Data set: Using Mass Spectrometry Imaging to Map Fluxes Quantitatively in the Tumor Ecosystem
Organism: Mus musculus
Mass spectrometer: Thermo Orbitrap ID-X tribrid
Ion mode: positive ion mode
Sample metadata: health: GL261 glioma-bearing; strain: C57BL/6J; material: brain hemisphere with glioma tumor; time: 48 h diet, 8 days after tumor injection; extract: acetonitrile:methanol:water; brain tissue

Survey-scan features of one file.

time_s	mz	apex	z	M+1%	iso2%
327	491.187	4.6e4	-	-	-
327	350.121	3.9e4	-	-	-
327	162.060	3.6e4	-	-	-
327	162.164	3.5e4	-	-	-
327	95.048	2.8e4	-	-	-
327	121.065	2.2e4	-	-	-
327	164.102	1.8e4	-	-	-
327	132.056	1.7e4	-	-	-
327	90.091	1.7e4	-	-	-
329	165.052	6.4e4	-	-	-
329	123.055	4.8e4	-	-	-
329	101.060	3.8e4	-	-	-
329	161.130	2.8e4	-	-	-
329	148.122	2.8e4	-	-	-
329	166.109	2.5e4	-	-	-
329	147.115	1.4e4	-	-	-
331	166.053	8.3e4	-	-	-
331	116.071	5.9e4	-	-	-
331	295.113	3.9e4	-	-	-
331	148.060	3.6e4	-	-	-
331	343.132	2.2e4	-	-	-
331	165.105	2.0e4	-	-	-
331	285.129	1.9e4	-	-	-
331	321.150	1.7e4	-	-	-
331	332.089	1.4e4	-	-	-
331	761.589	1.2e4	-	-	-
331	213.073	1.1e4	-	-	-
332	335.105	8.5e4	-	-	-
332	277.102	8.1e4	-	-	-
332	393.329	4.4e4	2	53	-
332	190.107	4.4e4	-	-	-
332	314.085	3.9e4	-	-	-
332	239.139	3.9e4	-	-	-
332	105.045	3.0e4	-	-	-
332	176.092	2.2e4	-	-	-
332	348.070	2.1e4	-	-	-
332	327.123	1.7e4	-	-	-
332	458.950	1.6e4	-	-	-
332	326.120	1.4e4	-	-	-
332	357.213	1.1e4	-	-	-
332	147.022	1.0e4	-	-	-
332	212.897	8.6e3	-	-	-
332	72.081	8.1e3	-	-	-
332	88.076	6.7e3	-	-	-
334	268.104	8.2e4	-	-	-
334	123.964	7.3e4	-	-	-
334	273.121	4.3e4	-	-	-
334	136.062	4.2e4	-	-	-
334	206.130	4.1e4	-	-	-
334	167.048	2.7e4	-	-	-
334	204.123	2.6e4	-	-	-
334	237.911	2.5e4	-	-	-
334	116.143	2.4e4	-	-	-
334	93.040	2.4e4	-	-	-
334	132.102	1.7e4	-	-	-
334	368.082	1.3e4	-	-	-
334	150.058	1.0e4	-	-	-
334	188.070	9.4e3	-	-	-
334	263.002	9.1e3	-	-	-
334	130.086	7.5e3	-	-	-
336	380.973	3.4e4	-	-	-
336	760.585	2.6e4	-	-	-
336	199.021	2.5e4	-	-	-
336	112.050	2.3e4	-	-	-
336	194.066	2.1e4	-	-	-
336	208.078	1.9e4	-	-	-
336	361.057	1.8e4	-	-	-
336	205.068	1.7e4	-	-	-
336	383.039	1.6e4	-	-	-
336	114.091	1.6e4	-	-	-
336	261.058	1.4e4	-	-	-
336	276.999	1.4e4	-	-	-
336	219.995	1.3e4	-	-	-
336	95.060	1.3e4	-	-	-
336	395.107	1.3e4	-	-	-
336	354.976	1.2e4	-	-	-
336	453.994	1.2e4	-	-	-
336	298.039	8.6e3	-	-	-
336	151.096	5.4e3	-	-	-
336	200.128	5.0e3	-	-	-
336	257.149	4.8e3	-	-	-
336	124.039	4.8e3	-	-	-
336	258.145	3.4e3	-	-	-
338	211.088	8.2e4	-	-	-
338	104.069	4.8e4	-	-	-
338	100.076	2.3e4	-	-	-
338	340.980	2.0e4	-	-	-
338	132.065	1.8e4	-	-	-
338	217.155	1.5e4	-	-	-
338	393.039	1.3e4	-	-	-
338	210.085	1.2e4	-	-	-
338	250.051	1.1e4	-	-	-
338	156.102	8.7e3	-	-	-
338	209.082	8.1e3	-	-	-
338	394.332	8.1e3	-	-	-
338	206.072	6.4e3	-	-	-
338	691.598	4.0e3	-	-	-
340	234.077	6.8e4	1	9	9
340	277.089	3.5e4	-	-	-
340	248.151	1.9e4	-	-	-
340	176.971	1.9e4	-	-	-
340	286.120	1.6e4	-	-	-
340	120.066	1.6e4	-	-	-
340	313.108	1.4e4	-	-	-
340	246.145	1.3e4	-	-	-
340	130.050	1.1e4	-	-	-
340	193.100	1.0e4	-	-	-
340	192.097	1.0e4	-	-	-
340	189.123	1.0e4	-	-	-
340	70.065	1.0e4	-	-	-
340	112.076	1.0e4	-	-	-
340	731.606	8.3e3	1	63	-
340	123.080	7.8e3	-	-	-
340	131.118	7.6e3	-	-	-
340	195.123	7.1e3	-	-	-
340	290.100	6.4e3	-	-	-
340	315.062	5.9e3	-	-	-
340	247.148	5.8e3	-	-	-
340	198.953	5.5e3	-	-	-
340	152.071	5.5e3	-	-	-
340	283.109	5.5e3	-	-	-
340	240.142	5.0e3	-	-	-
340	117.065	3.5e3	-	-	-
340	109.076	3.4e3	-	-	-
340	198.149	2.8e3	-	-	-
341	295.151	5.0e4	-	-	-
341	105.045	4.0e4	-	-	-
341	294.148	3.9e4	-	-	-
341	293.145	3.0e4	-	-	-
341	229.118	2.4e4	1	14	-
341	297.158	2.3e4	-	-	-
341	221.003	2.2e4	-	-	-
341	292.141	2.1e4	-	-	-
341	296.155	2.0e4	-	-	-
341	86.060	1.8e4	-	-	-
341	162.076	1.8e4	-	-	-
341	203.085	1.6e4	-	-	-
341	194.104	1.3e4	-	-	-
341	290.135	1.1e4	-	-	-
341	180.065	9.9e3	-	-	-
341	291.138	9.8e3	-	-	-
341	311.101	9.8e3	-	-	-
341	325.108	6.8e3	-	-	-
341	310.098	6.6e3	-	-	-
341	228.108	6.1e3	-	-	-
341	191.094	5.9e3	-	-	-
341	792.554	5.6e3	-	-	-
341	191.110	5.3e3	-	-	-
341	314.915	4.7e3	-	-	-
341	110.071	4.6e3	-	-	-
341	151.061	4.3e3	-	-	-
341	236.977	4.2e3	-	-	-
341	324.104	4.1e3	-	-	-
341	129.102	4.1e3	-	-	-
341	113.071	3.8e3	-	-	-
341	203.048	3.8e3	-	-	-
341	154.123	3.8e3	-	-	-
341	163.075	3.0e3	-	-	-
341	213.123	2.9e3	-	-	-
343	267.092	4.7e4	-	-	-
343	132.066	4.5e4	-	-	-
343	265.085	4.3e4	1	30	-
343	80.049	3.3e4	-	-	-
343	268.095	2.3e4	-	-	-
343	579.112	1.8e4	1	29	-
343	308.091	1.6e4	-	-	-
343	270.102	1.4e4	-	-	-
343	176.127	1.2e4	-	-	-
343	198.076	9.3e3	-	-	-
343	269.099	8.5e3	-	-	-
343	365.174	7.2e3	-	-	-
343	584.128	6.8e3	-	-	-
343	74.096	6.0e3	-	-	-
343	171.149	5.4e3	-	-	-
343	213.037	5.1e3	-	-	-
343	240.087	4.8e3	-	-	-
343	80.024	4.4e3	-	-	-
343	126.055	4.0e3	-	-	-
343	326.111	3.9e3	-	-	-
343	782.568	3.7e3	-	-	-
343	583.124	3.5e3	-	-	-
343	315.114	2.9e3	-	-	-
345	117.066	2.2e4	-	-	-
345	259.045	1.7e4	-	-	-
345	88.076	7.6e3	-	-	-
345	72.081	7.4e3	-	-	-
345	286.139	6.1e3	-	-	-
345	205.146	4.5e3	-	-	-
345	322.187	4.1e3	-	-	-
345	222.149	3.9e3	-	-	-
347	176.128	3.6e4	-	-	-
347	130.159	2.1e4	-	-	-
347	574.095	1.6e4	1	27	-
347	213.073	1.6e4	-	-	-
347	369.126	1.3e4	-	-	-
347	469.938	1.1e4	-	-	-
347	84.081	1.1e4	-	-	-
347	132.056	1.1e4	-	-	-
347	474.893	9.0e3	-	-	-
347	106.053	8.6e3	-	-	-
347	170.092	8.5e3	-	-	-
347	391.111	7.8e3	-	-	-
347	84.044	7.0e3	-	-	-
347	389.104	6.2e3	-	-	-
347	547.915	6.2e3	-	-	-
347	132.077	5.9e3	-	-	-
347	193.143	4.7e3	-	-	-
347	451.927	4.7e3	-	-	-
347	299.110	4.0e3	-	-	-
347	266.080	3.9e3	-	-	-
347	423.183	3.9e3	-	-	-
347	281.026	3.4e3	-	-	-
347	396.916	3.4e3	-	-	-
349	271.100	7.3e4	-	-	-
349	127.073	4.5e4	-	-	-
349	190.107	3.4e4	-	-	-
349	148.060	2.3e4	-	-	-
349	370.129	2.2e4	-	-	-
349	90.055	1.9e4	-	-	-
349	270.097	1.8e4	-	-	-
349	170.057	1.6e4	-	-	-
349	247.129	1.6e4	-	-	-
349	95.060	1.5e4	-	-	-
349	121.086	1.5e4	-	-	-
349	114.091	1.4e4	-	-	-
349	132.102	1.3e4	-	-	-
349	269.094	1.3e4	-	-	-
349	268.090	1.3e4	-	-	-
349	134.081	1.2e4	-	-	-
349	145.134	1.2e4	-	-	-
349	203.139	1.1e4	-	-	-
349	371.133	1.1e4	-	-	-
349	365.113	1.0e4	-	-	-
349	412.152	8.8e3	-	-	-
349	372.136	8.7e3	-	-	-
349	368.123	8.6e3	-	-	-
349	420.179	8.6e3	-	-	-
349	103.075	8.5e3	-	-	-
349	267.083	7.5e3	-	-	-
349	267.087	7.2e3	-	-	-
349	288.203	6.6e3	-	-	-
349	266.084	6.2e3	-	-	-
349	391.961	5.7e3	-	-	-
349	124.087	5.6e3	-	-	-
349	222.097	5.4e3	-	-	-
349	231.108	5.1e3	-	-	-
349	265.080	4.7e3	-	-	-
349	418.172	4.6e3	-	-	-
349	244.093	4.4e3	-	-	-
349	268.086	3.1e3	-	-	-
349	228.195	3.0e3	-	-	-
349	248.031	2.7e3	-	-	-
351	406.132	1.1e4	-	-	-
351	192.116	1.0e4	-	-	-
351	131.118	9.5e3	-	-	-
353	391.149	7.5e4	-	-	-
353	392.152	7.1e4	-	-	-
353	389.142	4.6e4	-	-	-
353	102.054	4.5e4	-	-	-
353	393.156	4.3e4	-	-	-
353	168.077	3.3e4	-	-	-
353	388.139	3.2e4	-	-	-
353	394.159	3.0e4	1	32	18
353	79.041	2.9e4	-	-	-
353	126.066	2.7e4	-	-	-
353	191.113	1.8e4	-	-	-
353	193.120	1.4e4	-	-	-
353	274.187	1.3e4	-	-	-
353	601.234	8.2e3	-	-	-
355	74.059	7.0e4	-	-	-
355	237.127	5.7e4	-	-	-
355	233.113	5.6e4	1	18	-
355	236.123	3.8e4	-	-	-
355	170.058	2.9e4	-	-	-
355	235.120	1.7e4	-	-	-
355	596.217	1.4e4	-	-	-
355	206.048	7.0e3	-	-	-
355	188.103	5.2e3	-	-	-
357	398.033	3.2e4	-	-	-
357	523.048	2.9e4	-	-	-
357	116.143	2.6e4	-	-	-
357	252.144	2.3e4	-	-	-
357	203.085	1.6e4	-	-	-
357	233.149	8.9e3	-	-	-
359	349.067	5.7e4	-	-	-
359	194.085	4.6e4	-	-	-
359	745.139	4.1e4	-	-	-
359	431.064	4.0e4	-	-	-
359	103.058	1.9e4	-	-	-
359	567.185	1.8e4	-	-	-
359	84.044	1.6e4	-	-	-
359	120.062	1.2e4	-	-	-
359	93.045	1.1e4	-	-	-
359	204.086	8.2e3	-	-	-
360	426.048	8.1e4	1	23	-
360	245.080	7.3e4	-	-	-
360	620.124	5.8e4	-	-	-
360	174.087	4.3e4	-	-	-
360	144.066	2.6e4	-	-	-
362	108.010	5.6e4	-	-	-
362	848.129	5.1e4	-	-	-
362	730.139	2.1e4	-	-	-
362	87.017	1.8e4	-	-	-
364	751.095	7.5e4	-	-	-
364	603.117	7.4e4	1	41	-
364	728.131	6.5e4	-	-	-
364	127.019	5.8e4	-	-	-
364	127.024	5.2e4	-	-	-
364	478.102	5.1e4	-	-	-
364	473.085	5.1e4	-	-	-
364	853.145	2.9e4	-	-	-
364	606.126	1.7e4	-	-	-
367	127.019	4.8e4	-	-	-
369	230.096	8.2e4	-	-	-
369	284.106	4.0e4	-	-	-
371	479.140	5.8e4	-	-	-
371	115.050	4.0e4	-	-	-
371	287.117	4.0e4	-	-	-
372	105.045	3.6e4	-	-	-
374	313.102	8.5e4	-	-	-
374	179.048	7.6e4	-	-	-
374	132.041	6.7e4	-	-	-
374	132.056	6.0e4	-	-	-
374	444.177	5.2e4	-	-	-
374	132.111	4.5e4	-	-	-
374	154.059	3.9e4	-	-	-
374	308.085	3.8e4	-	-	-
374	131.624	3.4e4	-	-	-
374	316.107	2.4e4	-	-	-
376	132.532	4.0e4	-	-	-
377	81.045	8.0e4	-	-	-
377	343.164	4.3e4	-	-	-
379	134.077	5.5e4	-	-	-
381	84.044	5.4e4	-	-	-
381	667.126	5.3e4	-	-	-
383	91.029	8.3e4	-	-	-
383	335.090	4.3e4	-	-	-
383	218.133	3.3e4	-	-	-
383	102.055	3.0e4	-	-	-
384	123.055	5.3e4	-	-	-
384	217.129	5.1e4	-	-	-
386	146.980	5.2e4	-	-	-
386	138.091	2.3e4	-	-	-
386	80.045	2.2e4	-	-	-
386	120.066	2.1e4	-	-	-
388	102.074	5.3e4	-	-	-
388	174.075	4.7e4	-	-	-
388	172.068	4.5e4	-	-	-
388	81.048	4.0e4	-	-	-
388	194.084	3.8e4	-	-	-
388	173.072	3.6e4	-	-	-
388	298.162	3.4e4	-	-	-
388	171.065	3.1e4	-	-	-
388	154.097	3.1e4	-	-	-
388	302.176	3.0e4	-	-	-
388	150.081	3.0e4	-	-	-
388	83.060	2.3e4	-	-	-
388	158.154	2.2e4	-	-	-
390	138.058	8.4e4	-	-	-
390	137.054	7.4e4	-	-	-
390	82.052	5.0e4	-	-	-
390	300.169	4.1e4	-	-	-
390	101.071	3.6e4	-	-	-
390	80.049	3.5e4	-	-	-
390	136.050	3.5e4	-	-	-
390	299.166	3.3e4	-	-	-
390	148.099	3.0e4	-	-	-
391	103.078	7.5e4	-	-	-
391	301.172	4.5e4	-	-	-
393	184.068	6.6e4	-	-	-
393	158.045	4.4e4	-	-	-
393	162.058	4.2e4	-	-	-
393	163.061	4.2e4	-	-	-
393	76.030	3.6e4	-	-	-
393	71.059	3.4e4	-	-	-
393	172.068	3.2e4	-	-	-
393	93.040	2.2e4	-	-	-
393	367.150	2.0e4	-	-	-
395	73.046	8.5e4	-	-	-
395	427.106	8.0e4	-	-	-
395	135.048	7.9e4	-	-	-
395	181.072	7.3e4	-	-	-
395	164.065	6.5e4	-	-	-
395	98.984	5.5e4	-	-	-
395	88.039	5.0e4	-	-	-
395	125.000	4.9e4	-	-	-
395	144.065	4.8e4	-	-	-
395	86.096	4.1e4	-	-	-
395	284.032	3.0e4	-	-	-
395	393.329	2.5e4	-	-	-
395	72.062	2.3e4	-	-	-
395	118.041	2.3e4	-	-	-
395	88.039	2.2e4	-	-	-
395	179.065	1.8e4	-	-	-
395	116.034	1.7e4	-	-	-
395	107.074	1.3e4	-	-	-
395	139.988	1.2e4	-	-	-
396	72.063	8.0e4	-	-	-
396	81.048	4.6e4	-	-	-
396	120.048	3.4e4	-	-	-
